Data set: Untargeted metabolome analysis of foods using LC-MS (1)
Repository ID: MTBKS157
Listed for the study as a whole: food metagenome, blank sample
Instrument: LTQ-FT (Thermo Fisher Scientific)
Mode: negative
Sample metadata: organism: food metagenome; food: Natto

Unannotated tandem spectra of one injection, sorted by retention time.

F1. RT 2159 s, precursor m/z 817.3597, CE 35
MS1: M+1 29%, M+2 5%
peak_mz  RA
799.3584  100
541.3536  35
781.3708  23
670.3697  12
511.3811  3
763.4941  3
688.4880  3
559.2609  2
755.4084  2

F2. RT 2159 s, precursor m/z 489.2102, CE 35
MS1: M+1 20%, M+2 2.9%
peak_mz  RA
261.1185  100
472.2512  20
227.1768  12
471.2849  11
358.2606  8
470.2725  7
444.3100  3
375.2511  3

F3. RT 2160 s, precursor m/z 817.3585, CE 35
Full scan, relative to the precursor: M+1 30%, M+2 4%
peak_mz  RA
799.5392  100
541.3373  33
781.4572  22
670.3642  13
798.8538  12
652.3675  7
559.4600  3
763.4280  3
430.2933  2
511.4368  2

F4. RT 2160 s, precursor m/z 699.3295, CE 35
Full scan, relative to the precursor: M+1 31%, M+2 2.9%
peak_mz  RA
654.4798  100
681.4142  59
655.5235  40
680.3807  32
251.2019  28
497.3333  25
636.4944  22
663.4623  20
637.4191  17
597.4419  12
465.4238  10
475.2798  6
215.0772  5
479.4178  5
682.4037  4
350.3410  4
562.5561  4
461.4967  4

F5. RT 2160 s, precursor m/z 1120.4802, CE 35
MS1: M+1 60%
peak_mz  RA
1102.4119  100
1103.4471  33
1058.4360  10
1084.4824  6
1059.5460  5
1085.4659  4
1041.4360  2
1076.4160  2

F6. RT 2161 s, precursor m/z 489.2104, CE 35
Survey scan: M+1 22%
peak_mz  RA
261.1875  100
472.3387  21
227.1033  12
471.2819  9
358.2899  9
470.3284  5
444.3499  2

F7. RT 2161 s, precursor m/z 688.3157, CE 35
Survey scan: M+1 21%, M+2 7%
peak_mz  RA
670.3895  100
541.3868  29
652.3991  22
669.3770  20
484.3854  7
608.2728  6
658.5403  4
643.4034  3
644.4354  3
559.4183  3
430.3704  3
626.3968  3
557.4974  2
523.3735  2
640.5417  2

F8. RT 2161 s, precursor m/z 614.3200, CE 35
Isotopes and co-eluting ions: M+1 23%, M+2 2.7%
peak_mz  RA
596.2738  100
409.3354  10
569.3315  3

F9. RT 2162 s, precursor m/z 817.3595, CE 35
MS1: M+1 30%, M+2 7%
peak_mz  RA
799.3631  100
541.3537  30
781.4388  23
670.3432  12
652.3977  3
763.4598  3
559.3899  2
511.4244  2
769.4680  2

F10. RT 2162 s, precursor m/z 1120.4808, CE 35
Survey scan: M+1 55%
peak_mz  RA
1102.4119  100
1103.4561  70
1058.4408  9
1059.4457  8
1085.4319  7
1084.5896  6
1040.3422  6
1076.3573  3
1104.2444  2
617.2202  2

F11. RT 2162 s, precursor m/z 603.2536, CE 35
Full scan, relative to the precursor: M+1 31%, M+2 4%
peak_mz  RA
584.3320  100
586.3442  68
585.3426  49
244.1569  40
341.1322  23
358.1337  22
261.2206  21
569.2756  16
566.3932  16
472.2710  12
489.3531  11
375.2083  11
455.2474  10
559.3625  9
558.4368  9
226.0906  9
210.1154  7
567.4225  6

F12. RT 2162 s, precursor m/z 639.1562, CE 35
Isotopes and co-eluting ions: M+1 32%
peak_mz  RA
431.1888  100
592.9162  7
621.3391  6
629.5631  4
620.4810  4
595.4572  2

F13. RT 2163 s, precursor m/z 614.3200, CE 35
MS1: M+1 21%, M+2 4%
peak_mz  RA
596.3538  100
409.2855  10
595.5048  9
569.4389  3
570.4661  2

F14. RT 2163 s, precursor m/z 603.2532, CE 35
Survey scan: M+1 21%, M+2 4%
peak_mz  RA
584.3493  100
586.4113  79
585.3347  49
244.2319  49
358.2730  28
261.1748  20
341.2802  19
566.3936  19
569.2206  16
472.3694  14
558.3295  12
375.3483  11
226.1914  10
489.2643  9
455.3191  8
559.3635  8
567.3776  7
540.3388  7

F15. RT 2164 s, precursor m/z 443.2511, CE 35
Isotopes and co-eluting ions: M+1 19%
peak_mz  RA
314.2570  100
399.4114  8
201.1105  7
127.9405  7
425.3771  4
398.3269  3
146.0165  2

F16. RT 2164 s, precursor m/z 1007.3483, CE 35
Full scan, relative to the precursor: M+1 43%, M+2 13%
peak_mz  RA
990.3411  100
862.4668  68
964.3647  55
989.6652  50
916.2358  29
702.1201  23
991.4619  21
978.6665  20
483.0695  20
861.4812  19
860.2188  18
479.3386  16
878.7120  16
783.5818  14
919.1040  14
769.8105  13
943.4197  13
977.7137  13

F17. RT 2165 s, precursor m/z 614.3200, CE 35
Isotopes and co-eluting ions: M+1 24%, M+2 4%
peak_mz  RA
596.3441  100
595.5041  13
409.3090  10
569.3623  4
570.4808  4

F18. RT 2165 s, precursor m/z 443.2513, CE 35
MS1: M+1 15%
peak_mz  RA
314.2586  100
201.1253  8
399.4128  8
127.9636  7
425.3810  4
398.3026  2

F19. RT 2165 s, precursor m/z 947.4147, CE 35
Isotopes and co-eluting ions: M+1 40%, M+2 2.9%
peak_mz  RA
885.3668  100
903.3776  83
929.4202  69
928.5746  17
573.3541  14
653.2986  13
841.3550  12
617.4764  10
930.4361  6
911.5547  6
784.3947  4
609.3544  4
859.3758  4
867.4603  3
697.2218  3
886.3671  3
671.3907  2
688.4389  2

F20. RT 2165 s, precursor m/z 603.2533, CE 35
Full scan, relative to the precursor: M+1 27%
peak_mz  RA
584.3341  100
586.3464  80
585.3898  54
244.1623  48
358.1786  31
261.2234  27
341.1682  24
566.3490  19
569.3848  18
472.4377  17
489.3932  16
375.3260  14
558.3232  13
226.1913  13
559.4023  12
567.5527  10
455.2711  9
210.0679  5

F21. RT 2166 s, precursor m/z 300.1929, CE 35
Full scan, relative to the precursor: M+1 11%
peak_mz  RA
129.9987  100
256.2159  37
169.0174  9
201.1619  2

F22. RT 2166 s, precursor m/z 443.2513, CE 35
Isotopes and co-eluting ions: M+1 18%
peak_mz  RA
314.3231  100
201.0536  8
399.3371  8
128.0340  8
425.2772  7
398.3818  3
241.2480  2

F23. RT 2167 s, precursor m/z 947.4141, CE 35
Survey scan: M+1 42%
peak_mz  RA
885.4144  100
903.3898  79
929.4291  69
928.6242  23
841.4066  15
573.4277  12
653.3289  12
617.3174  9
911.4326  6
930.5003  6
688.4523  4
859.3725  3
609.4515  3
529.3599  3
670.5855  3
886.4684  3
910.6516  3
671.3943  3

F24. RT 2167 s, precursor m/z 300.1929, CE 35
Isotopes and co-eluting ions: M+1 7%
peak_mz  RA
129.9968  100
256.2234  40
168.9879  11
201.0080  2

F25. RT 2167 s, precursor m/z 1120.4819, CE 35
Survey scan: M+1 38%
peak_mz  RA
1102.5684  100
1058.4929  7
1084.4607  7
1101.4725  6
1076.1819  6
536.3740  4
974.7559  4
764.5314  2
1103.5883  2
825.6520  2

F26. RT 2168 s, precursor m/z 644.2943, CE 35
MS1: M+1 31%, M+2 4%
peak_mz  RA
626.3889  100
625.6277  40
627.4031  9
608.3196  7
496.3982  6
514.4546  4
609.3493  3
512.4370  2

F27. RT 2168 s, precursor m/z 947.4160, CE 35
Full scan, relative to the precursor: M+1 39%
peak_mz  RA
885.3967  100
903.5211  86
929.4245  86
928.4161  33
653.3585  19
617.4493  16
573.3150  15
841.3196  14
902.9095  11
930.4067  8
911.5065  7
670.4514  7
609.4112  5
859.4804  5
910.3652  5
688.4129  4
529.2449  4
671.3705  4

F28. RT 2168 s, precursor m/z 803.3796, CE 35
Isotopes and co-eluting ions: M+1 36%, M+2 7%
peak_mz  RA
785.3870  100
759.4338  35
741.5032  35
555.3576  28
702.4059  14
684.3668  14
723.3730  8
537.3551  7
767.5363  7
511.3583  7
749.5092  5
587.3607  5
693.4549  4
711.4030  4
755.4075  3
442.0522  2
525.3163  2

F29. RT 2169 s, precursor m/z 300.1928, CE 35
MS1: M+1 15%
peak_mz  RA
130.0204  100
256.1871  39
169.0540  10
201.1265  2

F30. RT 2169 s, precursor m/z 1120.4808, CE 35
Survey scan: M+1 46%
peak_mz  RA
1102.4434  100
1101.7180  24
1058.5514  17
1040.3948  9
1084.4662  7
956.3923  5
536.3525  5
974.6019  5
1023.5010  4
710.5779  4
1028.6030  3
1103.4163  3
617.2964  3
1057.3611  3
781.3340  2
947.6569  2
633.4110  2
520.4667  2
